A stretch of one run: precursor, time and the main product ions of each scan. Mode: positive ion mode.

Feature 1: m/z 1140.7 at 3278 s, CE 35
M/Z                       Relative intensity (%)
===================================================
1081.7                    100
1082.6                    76
1121.6                    39
1122.7                    29
1010.5                    4
1053.6                    3
1054.6                    3
1011.6                    3
1111.6                    2
1112.7                    2
914.5                     1

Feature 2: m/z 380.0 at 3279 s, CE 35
M/Z                       Relative intensity (%)
===================================================
311.9                     100

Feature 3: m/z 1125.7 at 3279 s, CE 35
M/Z                       Relative intensity (%)
===================================================
1066.7                    100
1067.7                    63
1106.7                    27
1066.1                    23
1107.7                    17
995.7                     7
1096.7                    4
996.7                     4
1038.7                    4
1097.8                    2
1039.7                    2
864.5                     2
1062.7                    2
899.6                     2
994.9                     1
865.6                     1
949.6                     1

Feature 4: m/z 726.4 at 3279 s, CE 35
M/Z                       Relative intensity (%)
===================================================
707.1                     100
467.4                     81
613.5                     77
708.5                     57
442.0                     55
683.6                     49
612.2                     46
707.8                     42
485.4                     36
609.4                     36
524.6                     34
596.4                     30
517.1                     29
583.3                     27
525.5                     25
388.5                     24
614.1                     23
682.3                     20

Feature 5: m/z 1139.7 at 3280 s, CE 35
M/Z                       Relative intensity (%)
===================================================
1081.6                    100
1121.6                    39
1010.5                    4
1053.6                    3
1111.5                    3
1082.5                    2
914.5                     1
879.5                     1

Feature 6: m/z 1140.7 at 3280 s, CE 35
M/Z                       Relative intensity (%)
===================================================
1082.6                    100
1081.6                    59
1122.6                    45
1121.6                    23
1011.6                    5
1010.5                    4
1054.8                    4
1112.7                    3
1111.6                    2
1053.5                    1
1083.7                    1

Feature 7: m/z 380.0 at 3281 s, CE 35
M/Z                       Relative intensity (%)
===================================================
311.9                     100

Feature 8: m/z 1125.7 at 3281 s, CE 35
M/Z                       Relative intensity (%)
===================================================
1066.6                    100
1067.6                    75
1106.6                    22
1107.6                    21
995.6                     7
996.7                     5
1096.7                    4
1038.6                    3
1039.7                    3
1097.7                    3
864.6                     3
899.5                     1
865.5                     1
949.6                     1
1062.7                    1

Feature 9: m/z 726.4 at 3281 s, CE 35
M/Z                       Relative intensity (%)
===================================================
613.5                     100
427.8                     51
707.6                     46
465.3                     44
598.1                     43
434.3                     43
390.8                     43
495.4                     41
317.3                     35
485.2                     35
609.3                     33
308.1                     32
591.8                     32
262.2                     32
709.1                     32
509.3                     31
708.3                     28
612.4                     27

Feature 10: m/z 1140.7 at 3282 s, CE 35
M/Z                       Relative intensity (%)
===================================================
1081.6                    100
1082.6                    89
1122.6                    39
1121.6                    34
1010.6                    4
1111.5                    3
1011.5                    3
1053.7                    3
1112.6                    3
1054.7                    2
914.6                     2
1083.6                    1

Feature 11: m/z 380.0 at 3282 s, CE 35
M/Z                       Relative intensity (%)
===================================================
312.0                     100

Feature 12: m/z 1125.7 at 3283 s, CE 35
M/Z                       Relative intensity (%)
===================================================
1067.6                    100
1066.6                    68
1107.6                    25
1106.6                    13
996.6                     7
995.6                     6
1097.7                    4
1039.6                    3
1038.5                    2
1096.7                    2
1063.7                    2
899.5                     2
864.5                     1
900.6                     1
865.6                     1
1068.7                    1
1023.6                    1
950.7                     1

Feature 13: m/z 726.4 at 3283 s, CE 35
M/Z                       Relative intensity (%)
===================================================
613.5                     100
596.0                     61
597.4                     58
448.2                     58
415.5                     37
627.5                     36
708.3                     34
707.6                     34
726.0                     33
513.6                     33
643.4                     32
431.7                     27
261.3                     24
541.0                     22
634.1                     20
709.5                     20
621.3                     19
609.1                     19

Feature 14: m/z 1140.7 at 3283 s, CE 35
M/Z                       Relative intensity (%)
===================================================
1082.6                    100
1081.6                    76
1122.6                    37
1121.7                    33
1011.5                    5
1010.6                    4
1054.7                    2
1053.5                    2
1111.6                    2
1112.7                    2
915.4                     1
914.5                     1
879.5                     1

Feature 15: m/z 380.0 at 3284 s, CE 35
M/Z                       Relative intensity (%)
===================================================
311.9                     100

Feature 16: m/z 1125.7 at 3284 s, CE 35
M/Z                       Relative intensity (%)
===================================================
1066.7                    100
1067.6                    89
1107.6                    25
1106.6                    24
1065.9                    13
995.6                     8
996.6                     6
1097.6                    4
1039.7                    4
1096.6                    4
1038.7                    3
864.5                     2
899.7                     2
949.6                     2
900.7                     1
1063.5                    1
865.5                     1

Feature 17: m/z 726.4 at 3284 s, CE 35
M/Z                       Relative intensity (%)
===================================================
614.6                     100
609.2                     87
708.6                     76
523.7                     70
627.9                     63
596.4                     59
469.3                     48
613.4                     47
428.4                     47
318.0                     46
646.5                     44
612.8                     44
707.4                     43
413.1                     40
655.6                     34
424.9                     31
584.6                     31
511.3                     28

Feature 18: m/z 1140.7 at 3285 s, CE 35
M/Z                       Relative intensity (%)
===================================================
1082.6                    100
1081.6                    77
1122.6                    40
1121.6                    29
1011.6                    4
1054.7                    3
1010.6                    3
1112.7                    3
1053.7                    3
1111.6                    3
915.5                     2
914.5                     1
1083.6                    1

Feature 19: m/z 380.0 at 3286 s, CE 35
M/Z                       Relative intensity (%)
===================================================
311.9                     100

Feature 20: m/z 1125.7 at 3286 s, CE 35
M/Z                       Relative intensity (%)
===================================================
1067.6                    100
1066.6                    79
1107.6                    27
1106.6                    19
1065.8                    10
995.7                     6
996.6                     5
1097.7                    5
1039.7                    4
1096.6                    3
1063.8                    2
899.6                     2
1038.7                    2
864.5                     2
994.9                     2
1068.7                    2
865.5                     2
949.6                     1

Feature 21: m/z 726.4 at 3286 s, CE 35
M/Z                       Relative intensity (%)
===================================================
707.8                     100
613.4                     92
708.5                     51
567.5                     30
595.5                     29
596.5                     28
514.4                     21
597.4                     21
375.0                     20
690.5                     18
612.8                     17
709.5                     16
627.7                     14
504.5                     14
621.2                     13
614.3                     13
284.2                     12
371.4                     12

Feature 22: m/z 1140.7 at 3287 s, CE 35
M/Z                       Relative intensity (%)
===================================================
1082.6                    100
1081.6                    95
1122.7                    38
1121.7                    32
1011.6                    4
1010.6                    3
1112.8                    3
1053.6                    3
1054.5                    3
1111.6                    2
914.6                     2
879.7                     1

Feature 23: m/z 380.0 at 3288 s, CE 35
M/Z                       Relative intensity (%)
===================================================
312.0                     100

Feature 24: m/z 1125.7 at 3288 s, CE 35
M/Z                       Relative intensity (%)
===================================================
1066.7                    100
1067.6                    92
1106.7                    28
1107.7                    25
1066.1                    22
995.6                     8
996.6                     7
1096.7                    5
1038.7                    4
864.2                     3
1097.7                    3
1039.7                    3
1062.7                    2
899.6                     2
994.8                     2
865.4                     2
1063.7                    1
949.6                     1

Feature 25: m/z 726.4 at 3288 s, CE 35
M/Z                       Relative intensity (%)
===================================================
613.3                     100
708.1                     97
609.3                     84
596.5                     73
545.6                     48
484.5                     32
470.1                     28
471.4                     26
631.4                     24
482.0                     20
614.6                     17
675.1                     17
595.2                     16
427.1                     16
363.2                     12
497.4                     12
409.6                     12
451.5                     12

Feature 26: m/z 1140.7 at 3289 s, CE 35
M/Z                       Relative intensity (%)
===================================================
1082.6                    100
1081.6                    94
1122.6                    37
1121.6                    35
1011.6                    4
1054.7                    4
1010.5                    4
1111.6                    3
1112.6                    3
1053.6                    2
1083.5                    2
915.6                     2

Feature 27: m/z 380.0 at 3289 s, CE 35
M/Z                       Relative intensity (%)
===================================================
311.9                     100

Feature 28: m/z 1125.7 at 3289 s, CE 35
M/Z                       Relative intensity (%)
===================================================
1066.6                    100
1067.6                    51
1106.7                    23
1107.6                    13
995.7                     7
1096.7                    4
996.7                     4
1038.6                    3
1039.6                    2
1097.7                    2
864.5                     2
1062.7                    2
865.5                     1
899.5                     1
1063.7                    1

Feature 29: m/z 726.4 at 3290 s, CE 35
M/Z                       Relative intensity (%)
===================================================
708.0                     100
596.5                     89
613.4                     78
595.8                     43
540.5                     16
344.6                     14
609.2                     14
627.3                     12
539.4                     11
693.6                     11
578.6                     10
597.6                     9
318.3                     9
614.5                     9
522.5                     9
621.6                     9
671.5                     8
460.1                     8

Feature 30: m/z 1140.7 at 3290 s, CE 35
M/Z                       Relative intensity (%)
===================================================
1082.6                    100
1081.6                    78
1122.7                    37
1121.7                    31
1011.5                    3
1054.6                    3
1010.5                    3
1112.7                    3
1111.6                    2
1053.6                    2
914.5                     1
915.6                     1

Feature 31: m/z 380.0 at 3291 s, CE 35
M/Z                       Relative intensity (%)
===================================================
311.9                     100

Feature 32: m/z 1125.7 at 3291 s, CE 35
M/Z                       Relative intensity (%)
===================================================
1066.7                    100
1067.6                    86
1106.6                    28
1066.1                    28
1107.6                    22
995.6                     7
996.7                     6
1096.7                    4
1038.5                    4
1097.6                    3
1039.7                    3
864.5                     2
1062.7                    2
994.8                     2
865.5                     2
899.6                     2
900.7                     1
949.6                     1

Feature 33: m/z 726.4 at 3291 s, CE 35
M/Z                       Relative intensity (%)
===================================================
613.4                     100
614.3                     60
707.2                     56
695.0                     49
470.2                     46
390.3                     43
612.8                     40
596.4                     37
511.4                     36
708.0                     33
468.4                     29
381.9                     24
469.3                     24
609.4                     22
455.5                     21
621.3                     21
484.4                     20
667.3                     19

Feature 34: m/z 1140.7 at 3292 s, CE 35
M/Z                       Relative intensity (%)
===================================================
1081.6                    100
1082.6                    80
1121.7                    36
1122.7                    32
1010.6                    4
1011.6                    3
1111.6                    3
1053.6                    3
1112.8                    2
1054.6                    2
914.5                     2

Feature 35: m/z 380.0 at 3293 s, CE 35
M/Z                       Relative intensity (%)
===================================================
311.9                     100

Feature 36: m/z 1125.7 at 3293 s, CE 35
M/Z                       Relative intensity (%)
===================================================
1067.7                    100
1066.7                    73
1107.7                    30
1106.6                    20
1066.1                    15
995.5                     8
996.6                     7
1097.7                    4
1039.7                    4
1038.7                    4
1063.8                    3
864.6                     3
1096.5                    3
899.6                     2
865.6                     1
968.4                     1
1062.6                    1
950.7                     1

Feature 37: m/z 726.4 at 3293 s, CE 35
M/Z                       Relative intensity (%)
===================================================
613.3                     100
627.5                     40
609.3                     39
707.8                     37
708.6                     36
333.3                     24
451.4                     21
443.4                     19
470.5                     18
499.5                     16
631.6                     14
302.2                     14
524.4                     13
545.6                     12
375.2                     12
709.8                     12
563.2                     11
424.4                     11

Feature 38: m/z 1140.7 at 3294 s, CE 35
M/Z                       Relative intensity (%)
===================================================
1082.6                    100
1081.6                    72
1122.6                    39
1121.6                    28
1011.6                    3
1010.5                    3
1111.7                    3
1054.7                    2
1053.6                    2
1112.7                    2
914.6                     2

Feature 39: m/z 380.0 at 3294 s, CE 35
M/Z                       Relative intensity (%)
===================================================
311.9                     100

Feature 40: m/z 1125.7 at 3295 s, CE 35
M/Z                       Relative intensity (%)
===================================================
1067.6                    100
1066.6                    57
1107.7                    24
1106.6                    11
996.6                     5
995.6                     4
1097.8                    4
1039.6                    3
864.6                     2
1063.7                    2
1038.5                    2
865.6                     2
1096.7                    1
900.6                     1
949.8                     1
950.6                     1
994.7                     1

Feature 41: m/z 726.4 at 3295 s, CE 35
M/Z                       Relative intensity (%)
===================================================
613.4                     100
707.5                     47
596.6                     38
595.4                     30
708.5                     20
513.2                     19
340.9                     18
490.3                     18
544.6                     16
315.2                     15
611.2                     13
690.5                     12
484.2                     11
614.6                     9
329.2                     9
488.2                     9
451.1                     8
255.3                     8

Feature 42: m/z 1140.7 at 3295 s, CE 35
M/Z                       Relative intensity (%)
===================================================
1082.6                    100
1081.6                    69
1122.6                    40
1121.6                    24
1011.6                    5
1054.7                    3
1112.7                    3
1010.6                    3
1111.5                    2
1053.6                    2
915.5                     1
879.5                     1

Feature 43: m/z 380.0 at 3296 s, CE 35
M/Z                       Relative intensity (%)
===================================================
311.9                     100

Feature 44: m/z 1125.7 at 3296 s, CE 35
M/Z                       Relative intensity (%)
===================================================
1066.7                    100
1067.7                    86
1106.6                    24
1107.7                    24
1066.0                    13
995.6                     8
996.6                     6
1038.7                    3
1096.6                    3
1039.7                    3
1097.7                    3
864.4                     3
899.6                     2
865.6                     2
994.6                     2
1062.7                    1
882.5                     1
949.7                     1

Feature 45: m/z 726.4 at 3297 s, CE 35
M/Z                       Relative intensity (%)
===================================================
708.3                     100
707.4                     98
613.5                     96
609.5                     62
597.6                     52
695.4                     40
596.1                     39
698.5                     35
484.5                     28
316.9                     28
428.6                     27
709.1                     23
625.0                     22
658.2                     22
371.5                     22
611.6                     21
377.1                     20
369.7                     20

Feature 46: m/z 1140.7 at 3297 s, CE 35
M/Z                       Relative intensity (%)
===================================================
1082.6                    100
1081.6                    82
1122.6                    37
1121.6                    31
1011.6                    4
1010.7                    3
1112.6                    3
1054.6                    3
1053.7                    2
1111.6                    2
914.5                     1

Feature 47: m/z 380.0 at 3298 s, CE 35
M/Z                       Relative intensity (%)
===================================================
311.9                     100

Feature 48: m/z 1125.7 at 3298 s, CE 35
M/Z                       Relative intensity (%)
===================================================
1066.6                    100
1067.6                    77
1106.6                    22
1107.7                    22
995.5                     7
996.6                     6
1096.7                    4
1038.8                    4
1039.7                    3
1097.8                    3
864.6                     2
899.7                     1
865.5                     1
1063.7                    1
1062.7                    1

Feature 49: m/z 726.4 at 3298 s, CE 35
M/Z                       Relative intensity (%)
===================================================
613.5                     100
708.0                     62
614.4                     29
708.9                     28
596.4                     28
609.2                     28
625.3                     19
515.4                     19
530.5                     18
443.4                     17
639.5                     15
624.2                     15
641.3                     13
627.3                     13
362.6                     13
563.2                     12
697.6                     11
528.9                     11

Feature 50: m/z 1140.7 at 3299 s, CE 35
M/Z                       Relative intensity (%)
===================================================
1082.6                    100
1081.6                    85
1122.6                    43
1121.6                    30
1011.5                    4
1054.6                    3
1010.5                    3
1111.6                    3
1112.7                    2
1053.7                    2
915.6                     2
914.5                     1

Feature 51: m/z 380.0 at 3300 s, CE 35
M/Z                       Relative intensity (%)
===================================================
311.9                     100

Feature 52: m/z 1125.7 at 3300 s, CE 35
M/Z                       Relative intensity (%)
===================================================
1066.6                    100
1067.6                    88
1107.6                    22
1106.6                    22
995.6                     7
996.6                     6
1039.6                    3
1097.7                    3
1096.6                    3
1038.6                    3
864.6                     2
900.1                     2
949.6                     2
950.7                     1
994.6                     1
1063.5                    1
1062.5                    1
865.5                     1

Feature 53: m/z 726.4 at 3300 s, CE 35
M/Z                       Relative intensity (%)
===================================================
707.3                     100
613.4                     78
596.4                     61
708.4                     35
331.4                     35
279.4                     34
640.4                     31
625.2                     29
458.6                     28
563.7                     28
630.0                     27
668.2                     26
451.5                     24
367.0                     22
624.3                     21
598.2                     20
283.8                     19
336.2                     19

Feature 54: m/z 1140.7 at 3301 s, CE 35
M/Z                       Relative intensity (%)
===================================================
1082.6                    100
1081.6                    60
1122.6                    41
1121.7                    21
1011.7                    4
1112.7                    3
1010.6                    3
1054.6                    2
1111.6                    2
1053.8                    2
1083.6                    1

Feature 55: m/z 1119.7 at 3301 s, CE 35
M/Z                       Relative intensity (%)
===================================================
997.6                     100
819.0                     70
1061.9                    60
899.9                     30
1091.5                    19
478.4                     17
833.2                     7

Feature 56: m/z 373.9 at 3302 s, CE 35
M/Z                       Relative intensity (%)
===================================================
345.0                     100
137.0                     64
317.3                     57
328.0                     47
245.1                     39
311.2                     31
163.9                     21
164.6                     17
200.2                     16
356.3                     16
355.2                     13
340.9                     13
136.3                     10
359.5                     10
233.5                     9
120.2                     8
145.3                     8
270.4                     3

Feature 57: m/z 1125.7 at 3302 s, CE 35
M/Z                       Relative intensity (%)
===================================================
1066.6                    100
1067.6                    48
1106.7                    23
1107.7                    12
995.6                     7
1096.6                    4
1038.7                    3
996.6                     3
864.6                     2
1039.7                    2
1062.7                    2
899.6                     2
1097.7                    2

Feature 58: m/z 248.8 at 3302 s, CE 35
M/Z                       Relative intensity (%)
===================================================
206.1                     100
220.0                     64
219.0                     44
211.1                     29
207.3                     19
182.0                     18
231.2                     16
175.0                     14
210.0                     11
193.1                     8
221.0                     7
170.0                     6
178.2                     6
205.0                     6
194.2                     5
218.2                     5
230.4                     4
181.1                     4

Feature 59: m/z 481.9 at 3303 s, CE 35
M/Z                       Relative intensity (%)
===================================================
396.1                     100
453.2                     41
451.8                     29
463.2                     22
424.7                     21
397.3                     19
381.9                     16
358.4                     13
467.0                     12
379.4                     11
440.0                     11
445.8                     10
362.0                     9
269.0                     8
369.4                     7
152.3                     7
380.3                     6
240.4                     5

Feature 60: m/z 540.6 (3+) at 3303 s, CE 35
M/Z                       Relative intensity (%)
===================================================
736.6                     100
1165.8                    12
510.4                     11
784.6                     9
496.0                     9
519.0                     8
497.8                     7
909.8                     6
491.4                     6
492.2                     6
1087.5                    5
978.6                     5
680.0                     4
976.7                     4
927.2                     4
522.2                     4
565.0                     4
1164.3                    3

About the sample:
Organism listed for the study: Brassica oleracea var. capitata
MS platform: LTQ-FT (Thermo Fisher Scientific)
Run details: organism: Brassica oleracea var. capitata; cultivar: Satsukiou; tissue: leaf
Data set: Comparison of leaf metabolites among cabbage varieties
